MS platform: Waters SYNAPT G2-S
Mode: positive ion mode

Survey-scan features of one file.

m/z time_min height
282.2788 18.12 5.7e2
357.0131 18.12 5.6e2
832.6916 18.12 5.1e2
209.1731 18.20 3.7e3
324.3253 18.20 2.2e3
133.0860 18.20 2.0e3
237.1956 18.20 1.5e3
206.1174 18.20 1.1e3
764.2180 18.20 8.2e2
468.3862 18.20 6.5e2
814.6318 18.20 5.6e2
669.6193 18.20 5.4e2
428.3745 18.20 5.1e2
343.9924 18.20 4.7e2
284.0250 18.20 4.5e2
181.1575 18.20 4.4e2
615.4908 18.20 3.2e2
158.1544 18.26 8.6e2
224.1280 18.26 7.8e2
600.4631 18.26 7.7e2
652.4075 18.26 6.8e2
270.3151 18.26 6.2e2
325.2116 18.26 5.9e2
794.7126 18.26 5.3e2
710.2041 18.32 1.1e3
323.1954 18.32 1.1e3
207.1852 18.32 8.5e2
822.7543 18.32 7.8e2
228.1014 18.32 7.7e2
280.1910 18.32 7.7e2
848.7591 18.32 7.0e2
184.1691 18.32 7.0e2
153.0911 18.32 6.1e2
483.1794 18.32 5.8e2
690.1916 18.32 5.0e2
385.3772 18.32 4.2e2
388.3925 18.40 1.3e3
495.2628 18.40 8.2e2
803.6447 18.40 6.9e2
381.0766 18.40 5.9e2
313.2727 18.40 4.1e2
295.2058 18.40 3.9e2
152.1070 18.46 1.3e3
693.1748 18.46 1.1e3
505.1034 18.46 1.0e3
259.2820 18.46 9.0e2
520.3293 18.46 8.9e2
363.3084 18.46 8.8e2
261.1965 18.46 6.6e2
831.6910 18.46 6.1e2
705.1894 18.46 5.9e2
195.1119 18.46 5.4e2
788.6130 18.46 5.2e2
745.5463 18.46 4.6e2
349.1791 18.46 3.8e2
783.1451 18.46 3.8e2
543.1299 18.54 1.7e3
137.0458 18.54 1.5e3
185.1651 18.54 7.0e2
696.4335 18.54 6.6e2
816.6363 18.54 5.8e2
270.3170 18.54 5.6e2
786.5865 18.54 5.3e2
320.2954 18.54 4.8e2
184.1808 18.60 1.6e3
307.0426 18.60 1.4e3
311.2031 18.60 1.0e3
399.3560 18.60 6.2e2
672.5257 18.60 5.3e2
794.7251 18.60 5.3e2
372.0619 18.60 5.0e2
538.1612 18.68 2.2e3
837.2422 18.68 1.4e3
327.0774 18.68 7.7e2
388.2526 18.68 6.3e2
163.0754 18.68 4.5e2
248.0594 18.68 3.7e2
689.1944 18.74 1.4e3
124.0871 18.74 1.2e3
476.3039 18.74 1.0e3
537.4881 18.74 7.4e2
251.0466 18.74 7.3e2
221.1144 18.74 6.8e2
308.2322 18.74 6.5e2
269.2659 18.74 6.0e2
490.0558 18.74 5.3e2
752.6309 18.74 5.3e2
693.1812 18.74 4.9e2
811.7558 18.74 4.1e2
253.1908 18.74 3.3e2
752.2321 18.80 2.4e3
153.1387 18.80 1.3e3
292.1899 18.80 5.2e2
808.7374 18.80 5.2e2
540.4440 18.80 4.8e2
688.5132 18.80 4.3e2
305.1853 18.80 4.0e2
286.3096 18.88 1.1e3
285.2890 18.88 5.3e2
180.1017 18.88 4.8e2
628.5001 18.88 4.7e2
240.2320 18.94 6.9e3
170.1650 18.94 1.6e3
286.3111 18.94 1.4e3
608.3836 18.94 1.2e3
237.1599 18.94 1.0e3
427.3873 18.94 8.8e2
343.3026 18.94 7.0e2
193.1699 18.94 6.9e2
349.3285 18.94 6.7e2
789.6227 18.94 6.3e2
462.2650 18.94 6.2e2
395.1655 18.94 6.1e2
818.6615 18.94 5.8e2
335.1254 18.94 5.5e2
233.1634 18.94 5.0e2
575.5006 18.94 4.8e2
694.1789 18.94 4.5e2
824.7729 18.94 4.3e2
788.8892 18.94 4.3e2
267.2059 18.94 4.2e2
322.1333 18.94 4.0e2
792.6701 19.02 9.3e2
166.1589 19.02 8.2e2
277.1904 19.02 8.2e2
280.1890 19.02 7.4e2
270.3150 19.02 5.9e2
527.1552 19.02 5.8e2
827.6455 19.02 5.6e2
503.3029 19.02 4.5e2
731.1249 19.02 4.2e2
178.1223 19.08 9.4e2
453.2045 19.08 6.0e2
284.2925 19.08 5.4e2
829.6740 19.08 5.2e2
823.7535 19.08 5.0e2
228.2685 19.08 4.9e2
838.2263 19.08 4.8e2
842.6747 19.08 4.6e2
151.0970 19.08 4.3e2
335.3405 19.08 4.1e2
296.2939 19.16 1.8e3
283.1745 19.16 1.2e3
787.5944 19.16 9.0e2
520.1375 19.16 6.0e2
262.1803 19.16 5.5e2
621.3879 19.16 5.5e2
796.7358 19.16 5.1e2
175.1330 19.16 5.0e2
129.1390 19.16 4.2e2
723.5088 19.22 1.5e3
195.1572 19.22 1.2e3
710.2082 19.22 7.8e2
652.4046 19.22 7.4e2
441.3162 19.22 6.2e2
166.1340 19.22 6.0e2
365.1056 19.22 5.7e2
279.2057 19.22 5.7e2
764.2181 19.22 5.6e2
355.2169 19.22 4.9e2
271.1512 19.22 4.8e2
552.5018 19.22 3.8e2
546.3966 19.22 3.3e2
182.1902 19.28 1.0e3
520.3326 19.28 7.8e2
322.2070 19.28 7.7e2
136.0618 19.28 7.6e2
439.1908 19.28 7.5e2
220.1690 19.28 6.3e2
523.6002 19.28 6.0e2
401.2639 19.28 5.9e2
832.6899 19.28 5.4e2
340.3927 19.28 5.4e2
212.2006 19.28 4.9e2
228.1031 19.28 4.7e2
264.1953 19.28 4.4e2
184.1688 19.28 4.3e2
236.2009 19.28 4.1e2
157.1344 19.28 3.8e2
780.1395 19.36 1.0e3
210.1575 19.36 1.0e3
416.0412 19.36 9.7e2
311.2943 19.36 8.1e2
457.2692 19.36 6.1e2
784.4839 19.36 4.5e2
763.5459 19.36 4.4e2
138.0912 19.42 9.5e2
371.3266 19.42 9.4e2
349.1848 19.42 8.7e2
211.1806 19.42 5.4e2
198.1602 19.42 4.9e2
370.3863 19.42 4.7e2
405.2229 19.42 3.4e2
139.1229 19.50 1.3e3
210.1841 19.50 9.7e2
837.2415 19.50 9.6e2
701.4082 19.50 9.3e2
551.4959 19.50 7.2e2
516.5385 19.50 6.3e2
614.4827 19.50 5.7e2
644.4899 19.50 5.5e2
315.1775 19.50 4.9e2
774.5921 19.50 4.4e2
389.2511 19.50 4.3e2
120.1022 19.50 4.1e2
198.1860 19.50 4.0e2
283.1764 19.56 8.1e2
708.1295 19.56 6.3e2
489.3137 19.56 5.9e2
694.1789 19.56 3.6e2
250.1900 19.64 9.2e2
362.3684 19.64 8.8e2
607.3911 19.64 7.7e2
788.6028 19.64 7.2e2
454.6019 19.64 7.0e2
844.6825 19.64 5.5e2
334.6919 19.64 5.5e2
226.1434 19.64 5.3e2
470.5768 19.64 5.3e2
808.7358 19.64 5.0e2
270.2188 19.64 4.9e2
382.2521 19.64 4.4e2
290.1733 19.64 4.2e2
305.1558 19.70 1.2e3
829.6594 19.70 8.4e2
283.2613 19.70 7.6e2
495.2634 19.70 6.7e2
325.2105 19.70 6.0e2
328.2062 19.70 5.1e2
305.1863 19.70 4.0e2
703.4141 19.70 3.7e2
456.6002 19.70 3.1e2
780.1496 19.76 1.9e3
706.1362 19.76 1.3e3
611.3516 19.76 8.4e2
225.1964 19.76 7.2e2
632.1101 19.76 7.0e2
143.1178 19.76 6.0e2
393.2084 19.76 5.7e2
318.2759 19.76 5.0e2
752.6330 19.76 4.6e2
214.1554 19.76 4.2e2
634.4437 19.76 3.7e2
103.0757 19.76 3.3e2
668.6162 19.84 1.2e3
227.1832 19.84 1.2e3
701.4005 19.84 5.8e2
110.0718 19.84 5.5e2
218.1074 19.84 4.6e2
292.1897 19.84 4.6e2
740.4623 19.84 4.5e2
250.1801 19.84 4.2e2
335.1664 19.84 4.1e2
308.2308 19.84 4.0e2
711.2078 19.84 3.8e2
336.6897 19.90 7.2e2
452.6061 19.90 6.5e2
577.5137 19.90 5.5e2
220.1693 19.90 5.0e2
490.0540 19.90 4.3e2
517.3473 19.90 4.3e2
144.1023 19.90 4.0e2
241.2716 19.98 1.3e3
427.3895 19.98 7.3e2
585.2818 19.98 6.3e2
476.3058 19.98 6.1e2
665.4466 19.98 4.4e2
526.4274 19.98 3.8e2
843.6950 19.98 3.7e2
320.7159 20.04 9.6e2
631.1108 20.04 8.9e2
763.2234 20.04 5.6e2
835.5855 20.04 5.2e2
188.1275 20.04 5.0e2
803.6577 20.04 4.3e2
246.1256 20.04 3.9e2
794.7196 20.04 3.7e2
279.2068 20.04 3.7e2
262.7576 20.12 8.1e2
483.1755 20.12 8.0e2
787.5880 20.12 6.1e2
389.3942 20.12 5.3e2
252.2060 20.12 5.0e2
753.4663 20.12 4.5e2
193.1697 20.12 4.5e2
479.6276 20.12 4.1e2
129.1024 20.18 7.7e2
244.7862 20.18 5.8e2
402.4087 20.18 5.1e2
848.7675 20.18 4.9e2
251.0461 20.18 4.8e2
461.1971 20.18 4.3e2
120.9822 20.18 4.1e2
459.4734 20.23 1.7e3
454.6047 20.23 5.3e2
537.4848 20.23 5.2e2
846.7044 20.23 4.7e2
716.5432 20.23 4.2e2
287.7796 20.23 4.0e2
776.5685 20.23 3.8e2
472.5726 20.23 3.6e2
815.6433 20.31 9.6e2
252.1701 20.31 7.3e2
817.6501 20.31 6.5e2
489.3167 20.31 6.2e2
605.3990 20.31 5.4e2
459.3026 20.31 4.4e2
322.7131 20.37 6.3e2
322.1339 20.37 6.3e2
362.3642 20.37 5.8e2
260.7608 20.37 5.4e2
423.2204 20.37 5.0e2
500.1528 20.37 4.4e2
439.1958 20.45 9.4e2
551.6197 20.45 9.1e2
577.3659 20.45 8.5e2
703.4194 20.45 6.6e2
430.0925 20.45 6.6e2
459.2805 20.45 6.6e2
405.2242 20.45 5.5e2
367.1555 20.45 5.2e2
832.6802 20.45 4.5e2
839.6376 20.45 4.0e2
164.1068 20.45 3.8e2
233.1641 20.45 3.7e2
658.5079 20.45 3.5e2
542.2637 20.45 3.2e2
763.5492 20.45 3.2e2
309.2144 20.51 9.2e2
779.1599 20.51 8.1e2
429.2405 20.51 7.9e2
608.3872 20.51 7.8e2
753.2333 20.51 7.2e2
483.2180 20.51 6.9e2
318.7188 20.51 6.4e2
262.1798 20.51 5.5e2
547.3574 20.51 5.0e2
523.4731 20.51 4.6e2
830.6604 20.51 4.5e2
817.6751 20.51 4.2e2
479.2754 20.51 4.1e2
849.4417 20.51 3.3e2
456.5979 20.51 3.3e2
523.2988 20.59 7.1e2
184.1697 20.59 5.8e2
699.4042 20.59 4.4e2
723.5197 20.65 8.1e2
427.3849 20.65 5.8e2
746.5581 20.65 4.0e2
389.1924 20.65 3.7e2
669.6206 20.65 3.2e2
280.1902 20.71 6.9e2
841.6590 20.71 6.5e2
621.3911 20.71 6.0e2
679.4346 20.71 5.5e2
745.5488 20.71 5.0e2
605.3862 20.71 4.8e2
311.2443 20.71 4.5e2
564.6056 20.71 4.2e2
389.2518 20.71 3.6e2
104.1070 20.79 1.6e3
328.2085 20.79 6.2e2
277.1888 20.79 5.6e2
285.1396 20.79 5.4e2
266.1963 20.79 4.9e2
613.1868 20.85 1.3e3
487.5075 20.85 1.3e3
750.5606 20.85 1.1e3
533.3458 20.85 7.5e2
539.1612 20.85 7.0e2
792.6685 20.85 4.5e2
212.2009 20.85 4.1e2
694.6271 20.85 3.4e2
383.2504 20.93 4.1e2
497.2360 20.99 1.6e3
781.1364 20.99 5.8e2
814.6336 20.99 5.6e2
479.6238 20.99 4.9e2
617.4328 20.99 3.8e2
305.1861 20.99 3.7e2
272.2589 20.99 3.6e2
688.2042 21.07 1.4e3
312.3617 21.07 1.2e3
843.6684 21.07 1.0e3
673.3373 21.07 7.1e2
561.3747 21.07 6.9e2
665.4591 21.07 6.3e2
749.5219 21.07 5.0e2
366.4092 21.07 3.9e2
224.1312 21.07 3.3e2
813.6191 21.13 7.2e2
763.2055 21.13 6.5e2
746.5658 21.13 5.3e2
260.7604 21.13 5.2e2
537.4844 21.13 4.3e2
787.5917 21.19 9.2e2
783.1420 21.19 6.8e2
266.1942 21.19 6.0e2
283.0493 21.19 5.7e2
552.6354 21.19 5.5e2
